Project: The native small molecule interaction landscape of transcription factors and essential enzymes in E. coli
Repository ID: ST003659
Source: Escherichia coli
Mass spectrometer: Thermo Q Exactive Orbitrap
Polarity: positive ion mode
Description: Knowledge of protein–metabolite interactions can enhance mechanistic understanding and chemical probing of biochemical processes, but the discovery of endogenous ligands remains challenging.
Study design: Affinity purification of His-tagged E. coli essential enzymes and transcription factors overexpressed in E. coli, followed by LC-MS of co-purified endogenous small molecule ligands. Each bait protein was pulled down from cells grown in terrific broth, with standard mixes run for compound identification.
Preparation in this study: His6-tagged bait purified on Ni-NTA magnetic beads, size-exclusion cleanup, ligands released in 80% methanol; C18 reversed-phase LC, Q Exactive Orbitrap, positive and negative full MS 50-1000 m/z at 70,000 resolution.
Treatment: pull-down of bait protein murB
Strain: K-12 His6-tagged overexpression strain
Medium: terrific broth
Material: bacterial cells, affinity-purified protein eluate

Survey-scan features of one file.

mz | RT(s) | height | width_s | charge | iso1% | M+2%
343.295 | 429 | 9.2e5 | 6 | 1 | 21 | -
444.415 | 429 | 4.1e5 | 6 | 1 | 32 | -
460.410 | 430 | 7.5e5 | 6 | 1 | 26 | -
164.127 | 430 | 2.0e5 | 86 | - | - | -
362.133 | 430 | 1.3e5 | 32 | - | - | -
118.088 | 431 | 6.8e5 | 20 | - | - | -
235.140 | 431 | 3.8e5 | 21 | - | - | -
608.391 | 431 | 2.0e5 | 5 | - | - | -
265.131 | 431 | 1.4e5 | 32 | - | - | -
561.428 | 433 | 1.1e5 | 10 | - | - | -
118.157 | 434 | 6.7e5 | 7 | - | - | -
516.316 | 434 | 2.1e5 | 5 | - | - | -
652.416 | 434 | 1.8e5 | 5 | - | - | -
469.403 | 435 | 2.4e8 | 5 | 1 | 27 | 3
485.397 | 435 | 5.7e7 | 5 | 1 | 27 | 3
501.392 | 435 | 1.9e7 | 6 | 1 | 27 | 3
501.408 | 435 | 8.3e6 | 7 | 1 | 34 | 7
517.402 | 435 | 2.3e6 | 6 | 1 | 31 | -
533.397 | 435 | 9.8e5 | 7 | 1 | 42 | -
523.374 | 435 | 4.4e5 | 8 | 1 | 46 | -
574.264 | 436 | 4.7e5 | 4 | - | - | -
390.264 | 436 | 4.3e5 | 7 | - | - | -
441.370 | 436 | 3.8e5 | 7 | - | - | -
666.433 | 436 | 2.0e5 | 8 | - | - | -
545.356 | 436 | 1.5e5 | 6 | - | - | -
152.070 | 436 | 1.1e5 | 23 | - | - | -
710.459 | 437 | 2.2e5 | 6 | - | - | -
155.154 | 437 | 1.7e5 | 55 | - | - | -
265.135 | 437 | 9.7e4 | 11 | - | - | -
164.143 | 439 | 9.8e4 | 10 | - | - | -
488.300 | 440 | 2.7e6 | 5 | 1 | 27 | -
525.428 | 440 | 1.7e6 | 5 | - | - | -
409.161 | 440 | 9.8e5 | 5 | 1 | 23 | -
526.276 | 440 | 7.7e5 | 5 | - | - | -
504.294 | 440 | 3.3e5 | 5 | - | - | -
460.268 | 440 | 2.7e5 | 5 | - | - | -
329.246 | 440 | 1.3e5 | 11 | - | - | -
600.445 | 441 | 2.3e5 | 6 | - | - | -
842.537 | 441 | 2.1e5 | 7 | - | - | -
798.510 | 441 | 1.5e5 | 8 | - | - | -
118.225 | 441 | 1.0e5 | 28 | - | - | -
515.423 | 442 | 1.5e7 | 7 | 1 | 32 | 4
531.418 | 442 | 3.6e6 | 7 | 1 | 28 | -
547.413 | 442 | 2.1e6 | 7 | 1 | 34 | -
569.395 | 442 | 2.9e5 | 7 | - | - | -
527.423 | 442 | 1.7e5 | 8 | - | - | -
255.219 | 442 | 1.1e5 | 19 | - | - | -
279.264 | 443 | 4.2e5 | 57 | - | - | -
518.422 | 443 | 2.2e5 | 5 | - | - | -
513.428 | 445 | 1.3e6 | 5 | - | - | -
118.156 | 445 | 7.8e5 | 16 | - | - | -
483.417 | 445 | 3.3e5 | 6 | - | - | -
644.472 | 445 | 2.1e5 | 5 | - | - | -
353.207 | 445 | 2.1e5 | 86 | - | - | -
297.211 | 446 | 1.7e5 | 14 | - | - | -
118.094 | 446 | 1.6e5 | 7 | - | - | -
118.151 | 446 | 1.2e5 | 7 | - | - | -
118.020 | 447 | 1.1e5 | 28 | - | - | -
290.268 | 448 | 1.0e5 | 7 | - | - | -
329.246 | 449 | 1.0e5 | 7 | - | - | -
477.379 | 451 | 1.2e6 | 5 | - | - | -
557.454 | 451 | 6.6e5 | 5 | - | - | -
235.331 | 451 | 2.7e5 | 7 | - | - | -
265.131 | 451 | 1.0e5 | 13 | - | - | -
529.439 | 452 | 5.7e7 | 8 | 1 | 35 | 5
545.433 | 452 | 1.5e7 | 7 | 1 | 34 | 6
561.428 | 452 | 8.9e6 | 8 | 1 | 35 | 6
583.410 | 452 | 7.6e5 | 7 | 1 | 46 | -
541.439 | 452 | 1.8e5 | 6 | - | - | -
468.331 | 452 | 1.5e5 | 32 | - | - | -
466.295 | 452 | 1.3e5 | 6 | - | - | -
497.433 | 453 | 3.4e6 | 5 | 1 | 26 | -
488.312 | 453 | 9.7e5 | 5 | - | - | -
513.428 | 453 | 8.2e5 | 5 | - | - | -
118.088 | 453 | 6.6e5 | 8 | - | - | -
235.139 | 453 | 3.4e5 | 18 | - | - | -
292.180 | 453 | 1.2e5 | 12 | - | - | -
371.326 | 454 | 5.3e5 | 5 | - | - | -
488.441 | 454 | 4.9e5 | 5 | - | - | -
450.300 | 454 | 1.4e5 | 6 | - | - | -
181.131 | 454 | 1.2e5 | 17 | - | - | -
390.285 | 454 | 1.0e5 | 19 | - | - | -
405.277 | 454 | 1.0e5 | 10 | - | - | -
516.331 | 455 | 1.3e6 | 6 | - | - | -
689.533 | 456 | 8.3e5 | 5 | - | - | -
554.308 | 456 | 2.0e5 | 5 | - | - | -
705.528 | 456 | 1.7e5 | 5 | - | - | -
733.559 | 458 | 8.5e5 | 4 | 1 | 35 | -
543.454 | 459 | 1.5e7 | 8 | 1 | 33 | 4
559.449 | 459 | 3.8e6 | 8 | 1 | 37 | 6
575.444 | 459 | 3.3e6 | 8 | 1 | 39 | 6
777.585 | 459 | 5.7e5 | 5 | - | - | -
597.425 | 459 | 3.3e5 | 6 | - | - | -
765.548 | 459 | 3.0e5 | 5 | - | - | -
118.152 | 459 | 1.1e5 | 7 | - | - | -
329.246 | 460 | 1.3e5 | 8 | - | - | -
511.449 | 463 | 3.2e5 | 5 | - | - | -
541.460 | 464 | 3.8e6 | 5 | 1 | 36 | -
557.454 | 464 | 8.7e5 | 4 | - | - | -
573.449 | 464 | 8.3e5 | 4 | - | - | -
425.376 | 464 | 1.4e5 | 13 | - | - | -
118.225 | 465 | 1.4e5 | 26 | - | - | -
118.088 | 466 | 9.7e5 | 26 | - | - | -
118.155 | 466 | 6.7e5 | 13 | - | - | -
333.204 | 466 | 1.5e5 | 23 | - | - | -
877.778 | 466 | 1.3e5 | 42 | - | - | -
265.134 | 466 | 9.6e4 | 16 | - | - | -
319.190 | 467 | 1.8e5 | 44 | - | - | -
677.537 | 468 | 1.4e6 | 5 | 1 | 49 | -
709.526 | 468 | 1.1e6 | 5 | - | - | -
693.531 | 468 | 1.1e6 | 5 | - | - | -
117.986 | 468 | 1.7e5 | 73 | - | - | -
242.283 | 470 | 1.5e7 | 12 | 1 | 15 | 1
257.219 | 470 | 4.2e6 | 47 | 1 | 16 | -
585.486 | 470 | 3.5e6 | 5 | 1 | 38 | -
617.475 | 470 | 1.2e6 | 6 | - | - | -
601.480 | 470 | 9.8e5 | 5 | - | - | -
192.174 | 470 | 1.5e5 | 44 | - | - | -
118.152 | 470 | 1.4e5 | 5 | - | - | -
525.465 | 472 | 7.2e5 | 5 | - | - | -
1377.017 | 472 | 1.2e5 | 35 | - | - | -
629.512 | 473 | 1.4e6 | 5 | 1 | 29 | -
661.501 | 473 | 4.8e5 | 5 | - | - | -
292.274 | 473 | 2.6e5 | 14 | - | - | -
118.020 | 473 | 1.3e5 | 25 | - | - | -
673.537 | 474 | 7.1e5 | 4 | - | - | -
118.149 | 477 | 1.9e5 | 22 | - | - | -
118.083 | 480 | 1.2e5 | 5 | - | - | -
118.157 | 482 | 9.0e5 | 30 | - | - | -
235.331 | 482 | 4.4e5 | 37 | - | - | -
118.088 | 484 | 1.0e6 | 13 | - | - | -
121.130 | 485 | 1.1e5 | 11 | - | - | -
516.473 | 486 | 3.5e5 | 6 | - | - | -
105.138 | 491 | 1.4e5 | 50 | - | - | -
118.020 | 491 | 1.2e5 | 11 | - | - | -
199.216 | 492 | 1.5e5 | 19 | - | - | -
612.503 | 496 | 5.0e5 | 4 | - | - | -
568.477 | 496 | 4.0e5 | 5 | - | - | -
155.154 | 496 | 1.7e5 | 27 | - | - | -
450.320 | 496 | 1.2e5 | 5 | - | - | -
836.607 | 497 | 2.1e5 | 5 | - | - | -
748.555 | 498 | 5.4e5 | 8 | - | - | -
792.580 | 498 | 3.3e5 | 8 | 1 | 65 | -
164.143 | 498 | 1.6e5 | 12 | - | - | -
186.221 | 498 | 1.1e5 | 14 | - | - | -
704.529 | 499 | 7.3e5 | 6 | 1 | 49 | -
660.503 | 499 | 5.5e5 | 7 | - | - | -
720.524 | 499 | 4.0e5 | 5 | 1 | 45 | -
676.499 | 499 | 4.0e5 | 5 | - | - | -
625.553 | 499 | 1.7e5 | 15 | - | - | -
242.284 | 501 | 4.7e7 | 20 | 1 | 16 | 1
142.158 | 501 | 3.4e5 | 12 | - | - | -
616.477 | 501 | 2.9e5 | 6 | - | - | -
632.471 | 501 | 2.8e5 | 6 | - | - | -
1220.813 | 503 | 1.5e6 | 6 | - | - | -
1264.840 | 503 | 1.1e6 | 6 | - | - | -
1236.807 | 503 | 1.0e6 | 6 | 1 | 68 | 26
1309.888 | 503 | 6.8e5 | 7 | 1 | 70 | -
1280.832 | 503 | 6.6e5 | 6 | 1 | 76 | 29
1308.865 | 503 | 5.7e5 | 6 | - | - | -
1353.919 | 503 | 5.2e5 | 6 | 1 | 69 | -
1397.944 | 503 | 4.4e5 | 7 | 1 | 65 | -
1352.890 | 503 | 3.9e5 | 6 | - | - | -
1324.859 | 503 | 3.9e5 | 7 | 1 | 91 | -
1368.885 | 503 | 3.0e5 | 5 | 1 | 82 | -
1396.918 | 503 | 2.7e5 | 5 | - | - | -
1442.972 | 503 | 1.8e5 | 5 | - | - | -
1000.682 | 504 | 6.4e6 | 5 | 1 | 56 | 16
956.656 | 504 | 5.4e6 | 5 | 1 | 64 | 21
1044.709 | 504 | 5.3e6 | 6 | 1 | 61 | 17
912.630 | 504 | 4.6e6 | 5 | 1 | 53 | 17
1088.735 | 504 | 4.3e6 | 6 | 1 | 57 | -
1060.703 | 504 | 2.9e6 | 6 | 1 | 63 | 25
1132.761 | 504 | 2.9e6 | 6 | 1 | 64 | -
1016.677 | 504 | 2.8e6 | 5 | 1 | 68 | 16
1104.729 | 504 | 2.8e6 | 5 | 1 | 58 | 16
972.651 | 504 | 2.7e6 | 5 | 1 | 56 | 18
868.604 | 504 | 2.7e6 | 5 | 1 | 44 | -
1176.787 | 504 | 2.5e6 | 6 | - | - | -
1148.756 | 504 | 2.0e6 | 6 | 1 | 66 | 32
928.625 | 504 | 2.0e6 | 5 | 1 | 69 | 15
1192.781 | 504 | 1.4e6 | 6 | 1 | 79 | 27
1177.806 | 504 | 1.2e6 | 7 | 1 | 65 | -
1221.840 | 504 | 1.1e6 | 8 | - | - | -
884.599 | 504 | 1.0e6 | 5 | 1 | 65 | -
824.577 | 504 | 9.6e5 | 6 | - | - | -
1265.866 | 504 | 9.4e5 | 7 | 1 | 88 | -
1134.793 | 504 | 8.6e5 | 6 | 1 | 45 | -
1223.848 | 504 | 2.7e5 | 6 | - | - | -
232.087 | 505 | 2.1e5 | 42 | - | - | -
560.452 | 505 | 1.4e5 | 24 | - | - | -
894.649 | 507 | 9.9e5 | 6 | 1 | 59 | -
910.643 | 507 | 6.5e5 | 6 | 1 | 41 | -
1058.724 | 507 | 6.0e5 | 6 | 1 | 42 | -
1102.751 | 507 | 5.6e5 | 5 | 1 | 46 | -
1014.697 | 507 | 5.5e5 | 6 | - | - | -
1146.777 | 507 | 5.0e5 | 5 | - | - | -
938.675 | 507 | 4.9e5 | 6 | - | - | -
926.645 | 507 | 4.8e5 | 5 | 1 | 49 | -
1162.770 | 507 | 3.6e5 | 5 | - | - | -
850.623 | 508 | 1.6e6 | 6 | 1 | 47 | 17
970.672 | 508 | 6.7e5 | 6 | 1 | 61 | -
1118.744 | 508 | 4.5e5 | 6 | - | - | -
1074.718 | 508 | 4.4e5 | 7 | 1 | 65 | -
986.667 | 508 | 4.3e5 | 6 | 1 | 59 | -
1030.692 | 508 | 3.7e5 | 7 | - | - | -
1191.832 | 508 | 3.6e5 | 5 | - | - | -
806.597 | 509 | 4.2e6 | 6 | 1 | 50 | 14
822.592 | 509 | 2.6e6 | 6 | 1 | 43 | -
866.617 | 509 | 1.0e6 | 9 | 1 | 63 | -
1279.879 | 509 | 2.8e5 | 5 | - | - | -
487.405 | 509 | 2.6e5 | 27 | - | - | -
105.138 | 509 | 1.1e5 | 13 | - | - | -
762.571 | 510 | 5.8e6 | 6 | 1 | 46 | 16
778.565 | 510 | 3.5e6 | 6 | 1 | 56 | 16
727.459 | 510 | 3.6e5 | 5 | - | - | -
718.544 | 511 | 1.0e7 | 5 | 1 | 44 | 13
734.539 | 511 | 5.6e6 | 6 | 1 | 47 | 12
235.143 | 511 | 1.1e6 | 12 | - | - | -
704.529 | 511 | 9.1e5 | 6 | - | - | -
639.406 | 511 | 8.2e5 | 6 | - | - | -
223.254 | 511 | 6.5e5 | 23 | - | - | -
683.432 | 511 | 5.6e5 | 6 | - | - | -
655.381 | 511 | 4.9e5 | 9 | - | - | -
172.132 | 511 | 2.6e5 | 6 | - | - | -
121.130 | 511 | 1.5e5 | 14 | - | - | -
674.518 | 512 | 9.2e6 | 6 | 1 | 45 | 10
690.513 | 512 | 6.0e6 | 6 | 1 | 42 | 10
646.487 | 512 | 4.5e6 | 6 | 1 | 37 | 9
660.502 | 512 | 1.1e6 | 5 | 1 | 45 | -
616.477 | 512 | 8.7e5 | 7 | 1 | 33 | -
595.380 | 512 | 6.9e5 | 6 | - | - | -
238.245 | 512 | 6.5e5 | 27 | - | - | -
630.492 | 514 | 5.9e6 | 6 | 1 | 39 | 9
602.461 | 514 | 1.8e6 | 6 | 1 | 40 | -
558.435 | 514 | 9.1e5 | 6 | - | - | -
285.172 | 514 | 4.0e5 | 35 | - | - | -
421.272 | 514 | 2.5e5 | 19 | - | - | -
450.320 | 514 | 1.9e5 | 9 | - | - | -
240.221 | 514 | 1.8e5 | 28 | - | - | -
586.466 | 515 | 1.9e6 | 6 | 1 | 41 | -
567.328 | 515 | 7.1e5 | 6 | - | - | -
551.354 | 515 | 5.4e5 | 6 | - | - | -
572.451 | 515 | 4.8e5 | 6 | - | - | -
333.204 | 515 | 3.8e5 | 24 | - | - | -
301.214 | 516 | 8.6e5 | 26 | - | - | -
317.210 | 516 | 8.6e5 | 31 | - | - | -
611.354 | 516 | 5.4e5 | 8 | - | - | -
532.421 | 516 | 2.5e5 | 29 | - | - | -
235.330 | 517 | 7.6e5 | 9 | - | - | -
118.088 | 518 | 1.7e6 | 15 | - | - | -
298.346 | 518 | 4.9e5 | 21 | - | - | -
118.150 | 519 | 3.4e5 | 15 | - | - | -
518.406 | 519 | 2.3e5 | 26 | - | - | -
834.640 | 519 | 1.8e5 | 9 | - | - | -
235.139 | 521 | 9.0e5 | 12 | - | - | -
732.560 | 521 | 5.1e5 | 9 | 1 | 40 | -
776.587 | 521 | 5.0e5 | 10 | - | - | -
950.750 | 521 | 3.6e5 | 19 | - | - | -
781.604 | 521 | 2.1e5 | 12 | - | - | -
118.157 | 522 | 1.9e6 | 20 | - | - | -
235.334 | 522 | 1.2e6 | 27 | - | - | -
285.289 | 522 | 9.2e5 | 8 | - | - | -
688.534 | 522 | 6.4e5 | 9 | 1 | 42 | -
269.186 | 522 | 4.8e5 | 79 | - | - | -
503.400 | 523 | 5.7e5 | 9 | - | - | -
283.173 | 523 | 4.2e5 | 55 | - | - | -
704.529 | 523 | 3.9e5 | 9 | - | - | -
924.735 | 524 | 8.6e5 | 17 | 1 | 63 | -
808.623 | 524 | 7.6e5 | 19 | - | - | -
792.628 | 524 | 4.6e5 | 27 | - | - | -
748.555 | 524 | 3.7e5 | 8 | - | - | -
792.581 | 524 | 3.4e5 | 7 | - | - | -
817.641 | 525 | 2.9e5 | 21 | - | - | -
833.635 | 525 | 2.8e5 | 21 | - | - | -
765.608 | 526 | 2.3e5 | 15 | - | - | -
118.157 | 527 | 1.6e6 | 8 | - | - | -
164.143 | 527 | 3.0e5 | 8 | - | - | -
518.311 | 527 | 2.9e5 | 23 | - | - | -
405.277 | 527 | 2.8e5 | 28 | - | - | -
791.625 | 529 | 1.0e6 | 24 | - | - | -
121.130 | 529 | 2.1e5 | 7 | - | - | -
807.620 | 530 | 9.9e5 | 30 | - | - | -
518.407 | 531 | 2.2e5 | 8 | - | - | -
738.424 | 532 | 6.7e6 | 5 | 1 | 48 | 11
754.419 | 532 | 5.3e6 | 5 | 1 | 46 | -
118.088 | 532 | 1.8e6 | 7 | - | - | -
118.225 | 532 | 2.7e5 | 10 | - | - | -
421.272 | 534 | 3.0e5 | 34 | - | - | -
118.156 | 536 | 1.7e6 | 9 | - | - | -
222.148 | 536 | 2.7e5 | 7 | - | - | -
117.986 | 537 | 3.7e5 | 31 | - | - | -
156.078 | 538 | 1.9e6 | 6 | - | - | -
140.104 | 538 | 1.9e6 | 5 | - | - | -
118.089 | 538 | 1.8e6 | 13 | - | - | -
257.219 | 538 | 1.3e6 | 5 | - | - | -
118.020 | 538 | 3.1e5 | 61 | - | - | -
238.245 | 539 | 7.1e5 | 28 | - | - | -
1377.093 | 539 | 2.2e5 | 30 | - | - | -
118.259 | 540 | 3.3e5 | 44 | - | - | -
487.405 | 540 | 3.0e5 | 24 | - | - | -
155.154 | 540 | 2.9e5 | 13 | - | - | -
307.258 | 540 | 2.7e5 | 45 | - | - | -
805.641 | 541 | 3.5e5 | 36 | - | - | -
166.086 | 541 | 3.1e5 | 50 | - | - | -
938.751 | 541 | 3.1e5 | 45 | - | - | -
806.645 | 543 | 3.3e5 | 23 | - | - | -
118.157 | 544 | 1.7e6 | 9 | - | - | -
235.332 | 545 | 1.2e6 | 42 | - | - | -
118.087 | 545 | 1.1e6 | 5 | - | - | -
235.140 | 547 | 1.3e6 | 38 | - | - | -
164.143 | 547 | 2.5e5 | 8 | - | - | -
821.635 | 548 | 5.0e5 | 10 | - | - | -
1377.092 | 548 | 2.2e5 | 19 | - | - | -
199.216 | 549 | 1.8e5 | 15 | - | - | -
285.172 | 551 | 2.8e5 | 6 | - | - | -
333.205 | 551 | 1.7e5 | 7 | - | - | -
544.457 | 553 | 1.5e5 | 17 | - | - | -
118.225 | 554 | 2.7e5 | 28 | - | - | -
118.156 | 555 | 1.7e6 | 10 | - | - | -
278.251 | 561 | 3.8e5 | 36 | - | - | -
121.130 | 561 | 2.6e5 | 13 | - | - | -
118.158 | 562 | 1.4e6 | 8 | - | - | -
118.164 | 563 | 2.1e5 | 13 | - | - | -
118.156 | 565 | 1.5e6 | 5 | - | - | -
140.104 | 566 | 1.9e6 | 5 | - | - | -
199.217 | 566 | 2.3e5 | 13 | - | - | -
155.154 | 566 | 2.2e5 | 20 | - | - | -
822.638 | 567 | 2.1e5 | 10 | - | - | -
118.157 | 569 | 1.7e6 | 10 | - | - | -
141.138 | 569 | 2.8e5 | 8 | - | - | -
118.225 | 569 | 2.5e5 | 31 | - | - | -
222.148 | 570 | 2.4e5 | 9 | - | - | -
518.311 | 571 | 1.9e5 | 8 | - | - | -
118.155 | 573 | 7.5e5 | 7 | - | - | -
560.452 | 574 | 1.7e5 | 8 | - | - | -
208.132 | 575 | 1.7e5 | 9 | - | - | -
249.253 | 577 | 2.4e5 | 8 | - | - | -
121.130 | 577 | 2.0e5 | 14 | - | - | -
156.078 | 578 | 2.3e6 | 8 | - | - | -
118.091 | 581 | 7.6e5 | 7 | - | - | -
822.638 | 581 | 2.0e5 | 10 | - | - | -
118.156 | 586 | 1.7e6 | 16 | - | - | -
313.320 | 586 | 1.4e6 | 13 | 1 | 24 | -
159.149 | 588 | 1.8e5 | 10 | - | - | -
140.104 | 590 | 2.0e6 | 7 | - | - | -
249.253 | 590 | 2.4e5 | 7 | - | - | -
118.089 | 591 | 1.8e6 | 43 | - | - | -
282.238 | 591 | 3.1e5 | 12 | - | - | -
